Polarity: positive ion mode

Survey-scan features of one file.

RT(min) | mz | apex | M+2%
2.11 | 242.100 | 4.1e4 | -
2.11 | 258.064 | 3.5e4 | -
2.11 | 129.535 | 1.1e4 | -
2.11 | 150.049 | 1.0e4 | -
2.11 | 202.107 | 9.7e3 | -
2.11 | 299.091 | 8.2e3 | -
2.11 | 317.100 | 5.7e3 | -
2.11 | 138.541 | 1.0e4 | -
2.11 | 276.072 | 7.6e3 | -
2.12 | 170.082 | 7.8e3 | -
2.13 | 189.124 | 8.4e3 | -
2.13 | 367.705 | 7.1e3 | -
2.13 | 489.934 | 5.2e3 | -
2.13 | 312.129 | 3.4e4 | -
2.13 | 350.087 | 3.1e4 | 7
2.13 | 367.951 | 5.4e3 | -
2.13 | 143.117 | 5.4e3 | -
2.14 | 384.115 | 5.7e4 | 3
2.14 | 252.071 | 9.7e3 | -
2.15 | 406.202 | 5.9e3 | -
2.15 | 456.244 | 5.5e3 | -
2.15 | 201.123 | 1.5e4 | -
2.15 | 229.118 | 1.2e4 | -
2.16 | 367.195 | 1.7e4 | -
2.17 | 255.944 | 9.7e3 | -
2.17 | 330.165 | 8.3e3 | -
2.17 | 185.023 | 6.7e3 | -
2.17 | 362.418 | 7.7e3 | -
2.17 | 362.668 | 5.2e3 | -
2.18 | 209.129 | 1.1e4 | -
2.18 | 243.133 | 1.1e4 | -
2.18 | 482.886 | 9.6e3 | -
2.18 | 390.204 | 6.5e3 | -
2.18 | 165.046 | 6.3e3 | -
2.18 | 128.019 | 1.3e4 | -
2.18 | 160.986 | 1.1e4 | -
2.19 | 408.885 | 2.4e4 | -
2.20 | 207.110 | 1.1e4 | -
2.20 | 218.151 | 6.4e3 | -
2.20 | 118.122 | 5.6e3 | -
2.20 | 201.042 | 5.4e3 | -
2.20 | 298.044 | 5.4e3 | -
2.20 | 361.169 | 5.7e3 | -
2.21 | 291.114 | 5.9e3 | -
2.21 | 543.274 | 1.3e4 | -
2.22 | 334.160 | 1.6e4 | -
2.22 | 297.169 | 3.4e4 | -
2.22 | 417.244 | 2.9e4 | 6
2.22 | 194.153 | 5.8e3 | -
2.22 | 446.260 | 5.2e3 | -
2.23 | 517.261 | 5.2e3 | -
2.23 | 365.212 | 3.3e4 | -
2.23 | 344.178 | 8.1e3 | -
2.23 | 585.286 | 5.6e3 | -
2.24 | 302.196 | 2.5e4 | -
2.24 | 485.359 | 1.3e4 | -
2.24 | 195.149 | 7.6e3 | -
2.24 | 257.975 | 5.3e3 | -
2.26 | 142.976 | 2.4e4 | -
2.26 | 184.002 | 9.7e3 | -
2.26 | 391.562 | 5.8e3 | -
2.26 | 206.048 | 5.5e3 | -
2.26 | 312.191 | 6.1e3 | -
2.27 | 229.155 | 3.2e4 | -
2.27 | 273.951 | 7.4e3 | -
2.27 | 167.012 | 1.2e4 | -
2.28 | 367.150 | 7.0e3 | -
2.28 | 181.071 | 1.1e4 | -
2.29 | 340.685 | 5.6e3 | -
2.30 | 239.149 | 1.1e4 | -
2.30 | 298.096 | 1.3e4 | -
2.30 | 255.945 | 1.0e4 | -
2.30 | 382.207 | 6.5e3 | -
2.30 | 544.060 | 5.8e3 | -
2.31 | 375.185 | 2.9e4 | -
2.32 | 334.138 | 6.6e3 | -
2.32 | 443.759 | 5.3e3 | -
2.32 | 348.176 | 1.2e4 | -
2.32 | 346.221 | 9.3e3 | -
2.32 | 276.181 | 7.3e3 | -
2.32 | 601.331 | 5.5e3 | -
2.33 | 130.064 | 5.8e4 | -
2.33 | 289.049 | 5.7e4 | -
2.33 | 485.358 | 4.3e4 | -
2.33 | 243.044 | 3.8e4 | -
2.33 | 160.076 | 3.1e4 | -
2.33 | 689.166 | 2.0e4 | -
2.33 | 306.039 | 1.9e4 | -
2.33 | 91.054 | 1.8e4 | -
2.33 | 243.184 | 1.5e4 | -
2.33 | 466.107 | 1.1e4 | -
2.33 | 341.013 | 1.1e4 | -
2.33 | 273.071 | 1.0e4 | -
2.33 | 345.089 | 1.0e4 | -
2.33 | 141.057 | 9.7e3 | -
2.33 | 140.048 | 7.9e3 | -
2.33 | 469.113 | 6.3e3 | -
2.33 | 545.101 | 6.1e3 | -
2.33 | 531.084 | 5.8e3 | -
2.34 | 178.132 | 2.0e4 | -
2.34 | 284.071 | 1.7e4 | -
2.34 | 373.000 | 1.1e4 | -
2.34 | 302.079 | 8.3e3 | -
2.34 | 470.332 | 8.1e3 | -
2.34 | 290.056 | 7.8e3 | -
2.34 | 431.155 | 6.3e3 | -
2.34 | 389.201 | 9.0e3 | -
2.35 | 261.143 | 5.2e4 | -
2.35 | 416.249 | 7.6e3 | -
2.35 | 590.314 | 6.7e3 | -
2.35 | 366.183 | 8.2e3 | -
2.35 | 474.753 | 6.8e3 | -
2.35 | 376.170 | 6.5e3 | -
2.36 | 654.339 | 5.3e3 | -
2.37 | 547.636 | 5.6e3 | -
2.37 | 410.225 | 8.5e3 | -
2.37 | 386.628 | 8.4e3 | -
2.37 | 698.384 | 7.6e3 | -
2.37 | 734.299 | 7.6e3 | -
2.38 | 441.331 | 1.1e4 | -
2.38 | 221.169 | 8.7e3 | -
2.38 | 577.260 | 8.6e3 | -
2.38 | 475.256 | 8.0e3 | -
2.38 | 255.945 | 9.6e3 | -
2.38 | 475.503 | 6.7e3 | -
2.38 | 114.091 | 5.9e3 | -
2.38 | 633.334 | 5.6e3 | -
2.39 | 332.179 | 7.9e3 | -
2.39 | 682.037 | 6.5e3 | -
2.39 | 534.291 | 1.2e4 | -
2.39 | 400.972 | 9.7e3 | -
2.39 | 401.217 | 7.2e3 | -
2.40 | 507.269 | 6.9e3 | -
2.40 | 507.515 | 6.8e3 | -
2.40 | 692.041 | 6.0e3 | -
2.40 | 413.140 | 1.4e4 | -
2.41 | 521.287 | 6.2e3 | -
2.42 | 262.146 | 2.3e4 | -
2.42 | 132.102 | 1.6e4 | -
2.42 | 244.117 | 1.3e4 | -
2.42 | 299.090 | 8.1e3 | -
2.42 | 362.191 | 1.7e4 | -
2.42 | 390.187 | 1.5e4 | -
2.43 | 288.169 | 1.5e4 | -
2.44 | 158.096 | 4.0e4 | -
2.44 | 283.175 | 1.7e4 | -
2.44 | 273.955 | 6.2e3 | -
2.44 | 255.942 | 1.0e4 | -
2.44 | 314.206 | 6.7e3 | -
2.45 | 316.210 | 2.0e4 | -
2.45 | 272.933 | 6.9e3 | -
2.46 | 160.987 | 1.1e4 | -
2.46 | 434.872 | 7.8e3 | -
2.46 | 418.198 | 5.2e3 | -
2.48 | 470.720 | 1.2e4 | -
2.48 | 458.554 | 1.3e4 | -
2.49 | 301.119 | 5.7e3 | -
2.49 | 118.122 | 5.2e3 | -
2.49 | 384.771 | 1.1e4 | -
2.49 | 294.132 | 6.5e3 | -
2.50 | 286.175 | 7.7e3 | -
2.50 | 174.022 | 7.3e3 | -
2.50 | 779.855 | 6.5e3 | -
2.50 | 505.263 | 5.9e3 | -
2.50 | 771.870 | 5.3e3 | -
2.50 | 520.241 | 2.0e4 | -
2.50 | 760.881 | 1.4e4 | -
2.51 | 254.102 | 6.9e3 | -
2.51 | 208.097 | 6.9e3 | -
2.51 | 257.184 | 6.8e3 | -
2.51 | 344.181 | 1.5e4 | -
2.52 | 298.045 | 5.5e4 | -
2.52 | 280.097 | 6.9e3 | -
2.52 | 585.371 | 8.1e3 | -
2.53 | 151.035 | 5.5e3 | -
2.53 | 523.231 | 9.9e3 | -
2.53 | 392.676 | 9.0e3 | -
2.53 | 120.080 | 7.7e3 | -
2.53 | 392.929 | 6.9e3 | -
2.53 | 300.190 | 5.1e3 | -
2.54 | 166.086 | 1.1e4 | -
2.54 | 765.867 | 5.5e3 | -
2.54 | 396.874 | 1.2e4 | -
2.54 | 130.158 | 1.2e4 | -
2.55 | 820.901 | 6.1e3 | -
2.55 | 560.587 | 5.7e3 | -
2.55 | 588.775 | 5.7e3 | -
2.56 | 349.184 | 5.1e4 | -
2.56 | 327.200 | 2.5e4 | -
2.56 | 344.227 | 1.6e4 | -
2.56 | 396.174 | 6.4e3 | -
2.56 | 139.018 | 8.1e3 | -
2.56 | 481.221 | 6.8e3 | -
2.57 | 547.757 | 1.6e4 | -
2.57 | 378.159 | 7.0e3 | -
2.57 | 463.908 | 6.5e3 | -
2.58 | 272.936 | 6.7e3 | -
2.58 | 358.197 | 2.5e4 | -
2.59 | 471.601 | 8.8e3 | -
2.59 | 118.122 | 5.3e3 | -
